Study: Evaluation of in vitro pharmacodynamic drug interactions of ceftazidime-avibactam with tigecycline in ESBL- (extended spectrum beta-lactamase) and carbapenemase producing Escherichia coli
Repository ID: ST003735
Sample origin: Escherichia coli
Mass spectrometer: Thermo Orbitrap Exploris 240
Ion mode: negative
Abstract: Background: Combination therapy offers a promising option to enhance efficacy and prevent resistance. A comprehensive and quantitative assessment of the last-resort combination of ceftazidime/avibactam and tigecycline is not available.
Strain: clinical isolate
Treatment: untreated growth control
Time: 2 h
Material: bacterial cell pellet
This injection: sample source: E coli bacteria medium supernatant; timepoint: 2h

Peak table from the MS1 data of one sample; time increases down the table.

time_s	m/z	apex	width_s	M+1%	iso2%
1	83.0251	1.8e6	2	-	-
1	61.0182	1.9e6	2	-	-
1	171.8318	7.6e4	4	-	-
3	61.0181	1.9e6	2	-	-
3	67.0302	4.4e5	3	-	-
3	65.0151	8.0e4	5	-	-
5	61.0181	2.0e6	7	-	-
7	171.8319	1.2e5	12	-	-
9	61.0181	2.0e6	6	-	-
10	90.0098	1.8e5	3	-	-
12	61.0181	1.9e6	2	-	-
15	142.0412	7.2e4	4	-	-
16	107.0364	1.2e6	3	-	-
16	145.0521	8.2e5	3	7	-
16	101.0609	7.5e5	24	-	-
16	92.0255	6.6e5	3	-	-
16	130.0412	5.5e5	3	-	-
16	118.0412	4.3e5	3	-	-
16	90.0098	3.5e5	2	-	-
16	65.9986	3.5e5	3	-	-
16	66.0098	3.5e5	3	-	-
16	116.0255	2.2e5	3	-	-
16	104.0255	1.9e5	3	-	-
16	96.0568	1.9e5	3	-	-
16	108.0204	1.5e5	3	-	-
16	117.0208	9.2e4	4	-	-
16	137.0357	7.8e4	3	-	-
16	119.0364	7.5e4	10	-	-
16	61.0181	2.1e6	8	-	-
17	155.0019	8.5e5	7	-	-
19	66.0098	4.2e5	4	-	-
19	90.0098	2.5e5	4	-	-
19	109.0408	1.5e6	3	-	-
19	107.0364	1.3e6	3	3	-
19	91.0302	1.3e6	3	-	-
19	145.0521	1.0e6	3	7	-
19	132.0568	8.8e5	3	-	-
19	171.0678	7.9e5	6	9	-
19	124.0517	7.9e5	3	-	-
19	107.0445	7.6e5	3	-	-
19	157.0521	6.4e5	4	-	-
19	186.0787	6.3e5	6	-	-
19	159.0678	6.1e5	4	-	-
19	130.0412	6.1e5	3	-	-
19	120.0568	5.9e5	3	-	-
19	133.0521	5.2e5	3	-	-
19	118.0412	5.1e5	3	7	-
19	131.0364	5.0e5	3	-	-
19	121.0521	4.0e5	3	-	-
19	105.0459	3.7e5	3	-	-
19	148.0518	3.6e5	3	-	-
19	123.0565	3.4e5	3	-	-
19	147.0678	3.1e5	3	-	-
19	134.0361	2.9e5	3	-	-
19	136.0518	2.8e5	3	-	-
19	150.0674	2.8e5	3	-	-
19	225.0895	2.6e5	6	11	-
19	144.0569	2.4e5	3	-	-
19	138.0674	2.2e5	3	-	-
19	134.0725	2.2e5	3	-	-
19	116.0255	2.1e5	3	-	-
19	96.0568	2.1e5	3	-	-
19	107.0252	2.0e5	3	-	-
19	104.0255	1.9e5	3	-	-
19	146.0725	1.7e5	3	-	-
19	108.0568	1.7e5	3	-	-
19	196.0630	1.4e5	6	-	-
19	160.0631	1.2e5	3	-	-
19	121.0409	1.0e5	4	-	-
19	165.0783	9.1e4	6	-	-
19	182.0474	8.6e4	6	-	-
19	164.0831	8.5e4	4	-	-
19	106.0561	8.5e4	3	-	-
19	266.1160	8.2e4	6	-	-
19	106.0435	8.2e4	3	-	-
21	61.0183	1.8e6	4	-	-
22	155.0019	8.0e5	6	-	-
22	141.0171	6.5e5	8	-	-
23	171.8319	1.3e5	22	-	-
24	106.0432	7.9e4	4	-	-
25	171.0678	6.1e5	4	-	-
25	213.0896	2.7e5	4	-	-
25	225.0896	2.5e5	4	-	-
25	212.0944	1.9e5	4	-	-
25	210.0787	1.8e5	4	-	-
25	185.0835	1.6e5	4	-	-
25	237.0897	1.5e5	3	-	-
25	239.1053	1.2e5	4	-	-
25	211.0739	1.1e5	4	-	-
25	188.0944	1.1e5	4	-	-
25	251.1052	9.7e4	3	-	-
25	227.1053	8.7e4	4	-	-
25	243.1000	8.7e4	4	-	-
25	228.0893	8.2e4	4	-	-
25	169.0522	7.9e4	4	-	-
25	224.0944	7.7e4	4	-	-
26	61.0181	2.0e6	10	-	-
26	83.0252	1.4e6	5	-	-
27	61.0182	1.9e6	4	-	-
28	167.8369	3.9e5	4	-	-
29	83.0251	1.9e6	3	-	-
29	66.0098	3.5e5	3	-	-
29	90.0098	2.0e5	3	-	-
31	61.0182	1.8e6	3	-	-
33	171.8319	1.2e5	13	-	-
34	155.0019	8.1e5	6	-	-
36	61.0182	1.9e6	2	-	-
38	109.0408	1.4e6	2	-	-
38	145.0521	1.0e6	2	-	-
38	107.0445	7.2e5	2	-	-
38	131.0364	5.1e5	2	-	-
38	82.0299	3.6e5	2	-	-
38	66.0098	3.2e5	2	-	-
38	90.0098	2.9e5	3	-	-
38	104.0256	1.9e5	2	-	-
38	108.0204	1.8e5	2	-	-
38	79.0302	1.3e5	2	-	-
38	69.0095	1.3e5	4	-	-
38	106.0433	1.1e5	4	-	-
38	93.0095	9.9e4	2	-	-
38	137.0358	9.5e4	2	-	-
38	142.0412	9.0e4	2	-	-
38	117.0208	8.7e4	3	-	-
38	121.0409	8.3e4	6	-	-
39	141.0171	7.0e5	11	-	-
40	641.0904	1.4e6	5	31	15
40	145.0521	1.0e6	3	-	-
40	132.0568	8.9e5	6	-	-
40	120.0568	5.8e5	7	-	-
40	118.0412	5.4e5	5	-	-
40	105.0459	3.6e5	5	-	-
40	713.1297	3.3e5	4	44	-
40	147.0678	3.2e5	6	-	-
40	329.0472	2.3e5	4	-	-
40	107.0251	2.2e5	5	-	-
40	557.1084	2.0e5	5	-	-
41	165.0410	1.8e6	4	-	-
41	313.0786	1.3e6	6	-	-
41	567.5108	1.2e6	4	38	20
41	651.6046	7.6e5	5	51	-
41	581.5265	6.3e5	4	42	-
41	727.5654	6.0e5	4	46	-
41	697.5561	5.4e5	4	55	-
41	489.2778	5.2e5	4	-	-
41	726.5585	5.0e5	4	-	-
41	609.5577	4.8e5	4	43	39
41	66.1720	3.8e5	2	-	-
41	598.5166	3.6e5	4	-	-
41	667.5459	3.4e5	3	44	-
41	236.1055	2.9e5	5	-	-
41	569.4725	2.9e5	6	-	-
41	599.5286	2.9e5	4	51	-
41	715.5453	2.8e5	4	65	-
41	338.3069	2.8e5	4	-	-
41	452.3750	2.4e5	3	-	-
41	314.0780	2.3e5	6	-	-
41	297.0472	2.3e5	8	-	-
41	609.5216	2.2e5	4	-	-
41	477.4681	2.0e5	2	-	-
41	444.3697	2.0e5	2	-	-
41	597.5821	2.0e5	3	-	-
41	91.0221	2.0e5	4	-	-
41	315.0757	1.9e5	4	-	-
41	725.5508	1.8e5	2	-	-
41	626.5476	1.6e5	4	-	-
41	683.5407	1.5e5	3	-	-
41	625.5049	1.1e5	2	-	-
41	493.4992	2.1e6	4	40	-
41	242.1763	2.1e6	5	15	-
41	535.5460	1.3e6	4	37	-
41	449.4367	1.3e6	4	31	-
41	310.2753	1.3e6	4	17	-
41	366.3383	1.1e6	4	35	-
41	491.4834	1.1e6	5	46	-
41	507.5148	1.0e6	3	32	-
41	428.3750	9.9e5	4	29	-
41	577.5929	9.4e5	4	42	-
41	549.5617	7.6e5	4	32	-
41	294.1791	6.9e5	7	-	-
41	533.5303	6.2e5	4	51	29
41	571.4972	5.3e5	7	39	-
41	575.5770	4.4e5	4	40	-
41	539.4796	4.4e5	3	-	-
41	393.3744	4.2e5	4	-	-
41	435.4212	4.2e5	4	-	-
41	591.6081	4.2e5	4	-	-
41	443.2476	4.1e5	6	-	-
41	465.4314	3.8e5	5	-	-
41	471.4421	3.8e5	5	-	-
41	396.2186	3.7e5	4	-	-
41	429.3952	3.5e5	4	-	-
41	426.3594	3.5e5	4	-	-
41	412.3800	3.4e5	4	-	-
41	513.4888	3.3e5	4	-	-
41	136.0518	3.3e5	5	-	-
41	328.2862	3.3e5	3	-	-
41	555.5359	3.3e5	4	-	-
41	134.0361	3.2e5	5	-	-
41	421.4056	3.2e5	5	-	-
41	701.5297	3.1e5	3	-	-
41	296.2596	3.0e5	4	-	-
41	384.3489	3.0e5	4	-	-
41	527.4683	2.9e5	2	-	-
41	485.4214	2.9e5	4	-	-
41	167.0715	2.8e5	7	-	-
41	463.4524	2.8e5	4	-	-
41	414.3594	2.7e5	4	-	-
41	507.4784	2.6e5	4	-	-
41	479.4835	2.6e5	2	-	-
41	401.3640	2.6e5	4	-	-
41	443.4108	2.2e5	4	-	-
41	138.0674	2.2e5	6	-	-
41	134.0725	2.2e5	4	-	-
41	352.3228	2.2e5	4	-	-
41	487.4373	2.1e5	5	-	-
41	282.2440	2.1e5	7	-	-
41	527.5046	2.1e5	2	-	-
41	505.4989	2.1e5	3	-	-
41	549.5252	2.1e5	2	-	-
41	324.2912	2.1e5	4	-	-
41	413.3278	1.9e5	4	-	-
41	429.3590	1.9e5	4	-	-
41	525.4529	1.8e5	4	-	-
41	459.3699	1.7e5	2	-	-
41	351.2331	1.7e5	3	-	-
41	543.4642	1.7e5	2	-	-
41	471.4060	1.6e5	2	-	-
41	511.4481	1.6e5	2	-	-
41	485.4577	1.5e5	4	-	-
41	459.4058	1.5e5	4	-	-
41	513.4529	1.4e5	2	-	-
41	661.4387	1.4e5	3	-	-
41	166.0406	1.4e5	3	-	-
42	381.3743	2.0e6	6	28	-
42	233.1911	1.8e6	4	18	-
42	423.4213	1.4e6	5	37	-
42	419.2304	1.4e6	6	16	-
42	465.4680	1.2e6	4	35	-
42	403.2354	1.2e6	6	19	-
42	157.1235	1.2e6	4	-	-
42	417.3227	9.4e5	4	29	-
42	351.3272	6.1e5	5	29	-
42	619.6397	5.3e5	4	59	-
42	395.3898	5.0e5	4	-	-
42	423.3849	4.4e5	5	-	-
42	437.4366	3.4e5	5	-	-
42	633.6547	3.1e5	4	-	-
42	442.3903	3.0e5	4	-	-
42	443.3747	3.0e5	6	-	-
42	661.6863	3.0e5	3	-	-
42	396.3487	2.9e5	3	-	-
42	239.1051	2.9e5	2	-	-
42	387.3487	2.8e5	5	-	-
42	617.6236	2.8e5	4	-	-
42	359.3171	2.7e5	6	-	-
42	313.2862	2.4e5	4	-	-
42	410.3280	2.3e5	4	-	-
42	501.4172	2.1e5	2	-	-
42	403.3435	2.1e5	3	-	-
42	400.3438	2.1e5	3	-	-
42	399.3123	1.9e5	6	-	-
42	343.3220	1.4e5	2	-	-
42	457.3899	1.2e5	4	-	-
43	171.0678	1.6e6	2	-	-
43	250.1449	1.4e6	4	19	-
43	157.0521	1.1e6	2	-	-
43	186.0786	1.0e6	2	-	-
43	92.0255	9.6e5	2	-	-
43	437.2409	7.7e5	7	-	-
43	159.0677	7.4e5	3	-	-
43	66.0098	7.0e5	4	-	-
43	172.0630	6.7e5	3	-	-
43	198.0786	6.4e5	2	-	-
43	225.0895	6.4e5	2	-	-
43	372.3124	6.3e5	4	-	-
43	163.0627	6.2e5	3	-	-
43	173.0834	6.1e5	2	-	-
43	200.0942	5.1e5	2	-	-
43	131.0364	4.8e5	5	-	-
43	175.0626	4.8e5	2	-	-
43	189.0784	4.1e5	4	-	-
43	412.3437	4.0e5	5	-	-
43	110.0361	3.4e5	4	-	-
43	408.2062	3.4e5	6	-	-
43	428.3382	3.0e5	2	-	-
43	359.2807	3.0e5	7	-	-
43	352.2134	2.9e5	14	-	-
43	161.0834	2.4e5	4	-	-
43	357.3016	2.0e5	5	-	-
43	399.3485	1.9e5	6	-	-
43	457.3540	1.8e5	3	-	-
43	429.3227	1.7e5	4	-	-
43	417.3590	1.7e5	6	-	-
43	149.0469	1.6e5	4	-	-
43	437.4003	1.5e5	3	-	-
43	430.3544	1.5e5	4	-	-
43	181.0872	1.4e5	7	-	-
43	107.0364	1.1e6	2	-	-
43	353.3429	9.4e5	5	25	-
43	406.2352	7.6e5	5	28	-
43	389.2914	7.2e5	5	38	-
43	320.1618	6.9e5	5	-	-
43	130.0412	6.5e5	5	-	-
43	301.1660	6.5e5	6	-	-
43	417.2511	5.4e5	4	-	-
43	381.3379	4.8e5	7	-	-
43	65.9986	4.6e5	4	-	-
43	714.5780	4.6e5	5	53	-
43	133.0521	4.6e5	3	-	-
43	401.3278	4.5e5	4	-	-
43	262.1813	4.0e5	7	-	-
43	415.3067	3.5e5	5	-	-
43	97.0408	3.0e5	4	-	-
43	386.3279	3.0e5	4	-	-
43	435.3152	2.9e5	3	-	-
43	122.0361	2.6e5	5	-	-
43	317.1395	2.6e5	4	-	-
43	150.0674	2.6e5	5	-	-
43	389.2736	1.9e5	6	-	-
43	413.2913	1.8e5	4	-	-
43	415.3434	1.6e5	4	-	-
43	385.3328	1.5e5	4	-	-
43	235.1214	1.5e5	6	-	-
43	108.0568	1.5e5	5	-	-
43	455.3748	1.5e5	4	-	-
44	421.2270	2.0e6	5	29	-
44	309.2801	1.0e6	6	22	-
44	453.3953	9.4e5	5	33	-
44	408.2144	8.9e5	4	19	-
44	349.2421	6.8e5	6	-	-
44	298.1659	6.5e5	4	-	-
44	361.1877	5.7e5	5	-	-
44	379.3586	4.4e5	5	-	-
44	246.1500	3.7e5	4	-	-
44	317.2698	3.6e5	4	-	-
44	435.2251	3.6e5	4	-	-
44	235.1340	3.4e5	4	-	-
44	425.3641	3.1e5	6	-	-
44	668.4307	3.1e5	4	-	-
44	700.5622	3.0e5	3	-	-
44	315.2541	2.9e5	12	-	-
44	317.2333	2.9e5	7	-	-
44	154.0637	2.8e5	4	-	-
44	387.3120	2.5e5	5	-	-
44	375.3119	2.4e5	6	-	-
44	430.2638	2.3e5	3	-	-
44	365.2677	2.2e5	4	-	-
44	371.2441	2.1e5	6	-	-
44	259.2280	2.0e5	6	-	-
44	249.1860	2.0e5	7	-	-
44	305.2486	1.9e5	6	-	-
44	383.3537	1.9e5	8	-	-
44	453.2356	1.8e5	4	-	-
44	609.5827	1.6e5	6	-	-
44	403.2890	1.6e5	6	-	-
44	303.2330	1.8e6	5	17	-
44	337.3114	1.5e6	6	27	-
44	353.2158	1.3e6	4	-	-
44	379.2526	1.2e6	4	20	27
44	295.2642	1.2e6	4	24	-
44	167.1443	1.1e6	4	-	-
44	700.4357	1.1e6	4	-	-
44	239.1654	9.2e5	6	-	-
44	321.2107	8.4e5	4	-	-
44	714.4514	8.4e5	3	55	-
44	254.1399	7.9e5	4	-	-
44	567.5355	6.7e5	4	39	-
44	366.3464	5.6e5	6	-	-
44	167.8368	5.0e5	9	-	-
44	489.3251	4.3e5	4	-	-
44	388.2246	4.1e5	5	-	-
44	223.1341	3.9e5	6	-	-
44	365.2369	3.9e5	3	-	-
44	347.2266	3.5e5	6	-	-
44	194.0823	3.3e5	3	-	-
44	421.2995	3.0e5	3	-	-
44	375.2756	2.8e5	7	-	-
44	417.2114	2.5e5	6	-	-
44	595.5666	2.4e5	5	-	-
44	255.1240	2.0e5	3	-	-
44	481.4264	1.9e5	6	-	-
45	309.1744	1.5e6	4	-	-
45	425.2583	9.0e5	6	-	-
45	240.0593	8.9e5	4	-	-
45	191.1079	8.2e5	4	-	-
45	249.1497	7.9e5	4	-	-
45	353.2009	6.7e5	4	-	-
45	337.1846	5.0e5	5	-	-
45	426.2169	4.4e5	4	-	-
45	397.2267	4.3e5	6	-	-
45	225.1496	4.1e5	4	-	-
45	314.1611	4.0e5	3	-	-
45	469.2840	4.0e5	3	-	-
45	644.5003	3.8e5	4	-	-
45	70.8166	3.7e5	4	-	-
45	224.0280	3.7e5	6	-	-
45	355.3222	3.1e5	6	-	-
45	171.8319	2.9e5	6	-	-
45	403.2706	2.8e5	3	-	-
45	656.4998	2.4e5	7	-	-
